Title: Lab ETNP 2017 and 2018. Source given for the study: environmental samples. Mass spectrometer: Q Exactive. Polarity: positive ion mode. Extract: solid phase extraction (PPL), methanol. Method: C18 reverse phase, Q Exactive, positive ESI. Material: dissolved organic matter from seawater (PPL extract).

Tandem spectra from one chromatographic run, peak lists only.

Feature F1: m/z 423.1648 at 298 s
{"peak_list": [[119.0857,184],[157.1015,209],[173.0963,190],[211.1121,234],[225.1272,189],[227.1067,190],[267.1388,211],[271.1334,226],[295.1328,213],[299.1284,246],[313.1440,284],[341.1390,370],[359.1497,474],[369.1332,188],[377.1604,323],[387.1420,421],[405.1559,452],[423.1679,999]]}

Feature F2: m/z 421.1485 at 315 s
{"peak_list": [[119.0853,102],[199.1123,98],[225.1271,105],[241.1227,112],[283.1335,108],[293.1539,131],[311.1276,136],[311.1650,164],[329.1391,115],[339.1595,173],[357.1321,147],[357.1700,166],[367.1548,103],[375.1401,141],[385.1693,142],[403.1294,196],[403.1829,252],[421.1470,999]]}

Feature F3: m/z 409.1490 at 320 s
{"peak_list": [[199.1122,492],[211.1120,529],[229.1225,497],[255.1377,523],[257.1173,511],[285.1487,532],[299.1279,693],[317.1391,505],[327.1220,547],[327.1595,771],[331.1552,482],[345.1330,838],[345.1702,835],[363.1447,653],[373.1238,588],[373.1669,841],[391.1324,999],[391.1829,738]]}

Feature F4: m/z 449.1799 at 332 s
{"peak_list": [[107.0855,120],[119.0857,127],[123.0805,128],[157.1014,121],[161.0966,122],[189.0911,120],[199.1123,142],[297.1492,139],[325.1443,125],[339.1595,182],[343.1547,122],[357.1700,117],[367.1543,228],[385.1632,249],[403.1758,157],[413.1591,162],[431.1695,308],[449.1854,999]]}

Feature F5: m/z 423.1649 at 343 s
{"peak_list": [[107.0857,232],[187.1118,203],[203.1073,188],[255.1394,191],[295.1336,219],[299.1280,219],[313.1432,275],[323.1645,196],[341.1414,269],[341.1703,272],[359.1488,518],[359.1868,280],[377.1591,290],[387.1401,331],[387.1880,218],[405.1463,344],[405.1925,284],[423.1626,999]]}

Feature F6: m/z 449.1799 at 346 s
{"peak_list": [[119.0857,145],[133.1011,139],[145.1015,152],[173.0965,147],[187.1116,133],[201.0911,131],[211.1128,159],[241.1222,148],[279.1389,161],[283.1335,170],[339.1596,204],[367.1523,266],[371.1496,140],[385.1611,291],[403.1745,140],[413.1538,218],[431.1678,413],[449.1843,999]]}

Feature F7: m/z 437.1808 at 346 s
{"peak_list": [[107.0857,208],[109.0648,272],[135.0805,207],[161.0963,218],[189.0914,211],[229.1223,224],[281.1542,252],[309.1489,233],[313.1436,327],[327.1592,346],[345.1701,249],[355.1534,346],[373.1655,461],[383.1447,253],[391.1749,269],[401.1579,442],[419.1705,466],[437.1851,999]]}

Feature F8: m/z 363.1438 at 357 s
{"peak_list": [[157.1012,119],[171.1169,127],[197.1326,115],[225.1278,127],[229.1226,121],[257.1538,143],[271.1330,158],[271.1672,125],[281.1537,134],[285.1485,114],[299.1283,179],[299.1645,258],[317.1387,175],[317.1755,200],[327.1596,233],[345.1324,236],[345.1704,298],[363.1417,999]]}

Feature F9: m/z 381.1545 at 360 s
{"peak_list": [[119.0855,336],[157.1015,354],[171.1167,407],[229.1228,379],[243.1384,457],[271.1332,514],[273.1493,313],[289.1441,339],[299.1280,453],[299.1643,527],[317.1387,742],[317.1750,515],[335.1497,358],[345.1330,563],[345.1703,590],[363.1439,670],[363.1813,602],[381.1501,999]]}

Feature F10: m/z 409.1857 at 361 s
{"peak_list": [[107.0857,384],[119.0859,393],[121.1013,375],[173.0964,398],[229.1224,365],[257.1545,368],[281.1537,395],[285.1488,507],[299.1640,679],[309.1483,366],[313.1436,425],[327.1597,999],[331.1548,423],[345.1701,963],[355.1539,498],[363.1827,415],[373.1646,719],[391.1780,890]]}

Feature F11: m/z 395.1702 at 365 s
{"peak_list": [[119.0859,269],[145.1012,270],[157.1013,269],[171.1169,309],[229.1219,322],[243.1378,313],[271.1330,330],[285.1487,578],[289.1438,277],[303.1594,360],[313.1435,574],[317.1392,338],[331.1539,779],[349.1646,550],[359.1487,689],[377.1580,793],[378.1571,291],[395.1666,999]]}

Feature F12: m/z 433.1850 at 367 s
{"peak_list": [[107.0856,428],[109.0648,527],[119.0858,494],[157.1013,393],[159.0806,381],[173.0961,436],[189.0912,378],[195.1167,376],[295.1691,401],[323.1646,563],[327.1595,460],[351.1590,613],[369.1700,848],[387.1814,553],[397.1638,553],[397.2053,421],[415.1327,447],[415.1763,999]]}

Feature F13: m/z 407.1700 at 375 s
{"peak_list": [[89.0597,161],[119.0856,125],[157.1010,143],[255.1386,159],[269.1532,139],[283.1325,174],[297.1483,183],[301.1428,123],[315.1585,144],[325.1426,196],[325.1801,139],[343.1529,232],[343.1898,164],[361.1639,164],[371.1475,250],[389.1561,330],[389.2031,210],[407.1673,999]]}

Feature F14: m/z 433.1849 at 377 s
{"peak_list": [[105.0700,91],[107.0854,120],[109.0649,85],[119.0857,102],[133.1013,91],[145.1013,85],[159.1168,90],[281.1533,92],[327.1584,116],[341.1754,101],[351.1591,108],[355.1542,86],[369.1699,144],[387.1812,101],[397.1565,122],[397.2031,100],[415.1726,214],[433.1900,999]]}

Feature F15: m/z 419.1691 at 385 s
{"peak_list": [[119.0852,68],[145.1008,65],[159.1164,69],[161.0959,61],[173.0957,66],[267.1376,68],[281.1527,60],[309.1481,66],[327.1576,80],[337.1785,77],[355.1526,106],[355.1912,87],[357.1673,86],[383.1451,61],[383.1888,85],[401.1519,139],[401.2054,117],[419.1660,999]]}

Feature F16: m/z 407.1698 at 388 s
{"peak_list": [[135.0802,171],[145.1012,149],[157.1011,148],[255.1379,150],[283.1318,144],[297.1482,187],[301.1426,150],[315.1584,157],[325.1425,158],[325.1794,176],[343.1530,291],[343.1902,224],[361.1638,235],[371.1465,180],[371.1888,219],[389.1539,332],[389.2038,277],[407.1667,999]]}

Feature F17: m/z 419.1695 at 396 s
{"peak_list": [[107.0858,92],[119.0854,68],[171.1162,68],[173.0961,74],[173.1323,68],[183.1171,74],[239.1430,64],[295.1318,66],[327.1583,90],[337.1788,66],[355.1569,102],[355.1905,136],[357.1674,77],[373.1624,86],[383.1869,97],[401.1521,145],[401.2050,106],[419.1659,999]]}

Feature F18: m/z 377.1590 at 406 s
{"peak_list": [[107.0856,107],[123.0806,154],[157.1014,135],[171.1168,107],[267.1377,108],[271.1694,134],[285.1489,131],[285.1851,103],[291.1962,122],[299.1645,108],[313.1436,229],[313.1804,191],[331.1542,213],[331.1911,152],[341.1756,197],[359.1481,211],[359.1866,282],[377.1574,999]]}

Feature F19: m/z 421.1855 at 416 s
{"peak_list": [[107.0858,166],[109.0649,159],[119.0855,244],[121.1012,184],[145.1014,212],[147.1171,158],[185.1320,158],[203.1065,162],[255.1375,199],[311.1647,215],[339.1598,213],[357.1705,265],[357.2072,219],[375.1805,238],[385.1595,227],[403.1700,316],[403.2145,176],[421.1834,999]]}

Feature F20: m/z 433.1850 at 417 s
{"peak_list": [[95.0858,105],[105.0701,93],[109.0649,97],[119.0858,85],[145.1013,114],[161.0964,104],[173.0965,89],[185.1323,102],[199.1118,84],[341.1746,86],[351.1957,101],[369.1696,142],[369.2072,109],[387.1828,100],[397.2011,97],[415.1678,165],[415.2164,98],[433.1831,999]]}

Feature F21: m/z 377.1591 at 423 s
{"peak_list": [[107.0854,131],[119.0857,123],[161.0959,107],[171.1171,133],[197.1329,115],[271.1697,117],[285.1523,122],[285.1841,118],[299.1646,119],[313.1430,153],[313.1795,225],[315.1579,113],[331.1559,140],[331.1872,143],[341.1748,218],[359.1483,246],[359.1862,284],[377.1573,999]]}

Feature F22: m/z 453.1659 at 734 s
{"peak_list": [[371.1630,297],[385.1786,999]]}

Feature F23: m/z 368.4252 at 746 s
{"peak_list": [[109.1012,18],[154.1228,134],[186.1489,199],[195.9719,5],[368.4254,999]]}

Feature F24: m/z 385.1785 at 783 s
{"peak_list": [[123.0422,34],[137.0576,31],[277.9689,27],[324.3275,123],[385.1788,999]]}

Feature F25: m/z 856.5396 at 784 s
{"peak_list": [[159.9357,25],[320.2576,42],[431.3613,398],[529.4346,422],[728.6281,999],[856.5369,184]]}

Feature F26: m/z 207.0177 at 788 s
{"peak_list": [[115.9641,999],[116.9720,75],[133.9747,435],[138.9801,20],[156.9908,99],[165.9910,78],[184.0016,140],[207.0174,21]]}

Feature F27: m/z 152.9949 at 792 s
{"peak_list": [[79.9968,61],[88.0044,178],[88.9524,172],[89.0020,999],[97.0097,68],[98.0074,529],[98.0174,97],[100.0143,313],[101.0110,139],[109.0194,54],[111.9684,757],[112.0180,399],[115.9642,77],[117.9596,330],[118.9678,49],[129.9790,350],[135.9702,193],[140.9757,138]]}

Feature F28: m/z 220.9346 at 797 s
{"peak_list": [[90.9767,999],[125.0596,23],[133.1012,38],[137.0596,87],[147.1174,21],[161.0963,216],[165.0548,196],[174.9847,26],[175.1115,60],[179.1066,135],[193.1220,61],[203.1068,55]]}

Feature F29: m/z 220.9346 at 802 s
{"peak_list": [[90.9767,999],[133.1016,33],[137.0597,96],[147.1165,23],[161.0961,191],[165.0547,188],[175.1117,75],[179.1069,114],[193.1224,54],[203.1061,47]]}

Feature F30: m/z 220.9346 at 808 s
{"peak_list": [[90.9767,999],[125.0597,25],[133.1008,33],[137.0600,103],[137.0959,20],[147.1172,24],[151.1116,26],[161.0961,200],[165.0547,202],[175.1119,106],[179.1067,131],[193.1232,62],[203.1061,64]]}

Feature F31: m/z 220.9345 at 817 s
{"peak_list": [[90.9767,999],[105.0696,34],[125.0596,27],[133.1007,40],[137.0597,131],[161.0961,237],[165.0547,225],[175.1117,82],[179.1069,130],[193.1221,69],[203.1075,56]]}

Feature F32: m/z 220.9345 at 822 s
{"peak_list": [[90.9767,999],[133.1009,44],[137.0598,125],[147.1167,20],[151.0751,21],[151.1120,28],[161.0962,221],[165.0547,218],[175.1121,89],[179.1064,129],[193.1220,99],[203.1067,55]]}
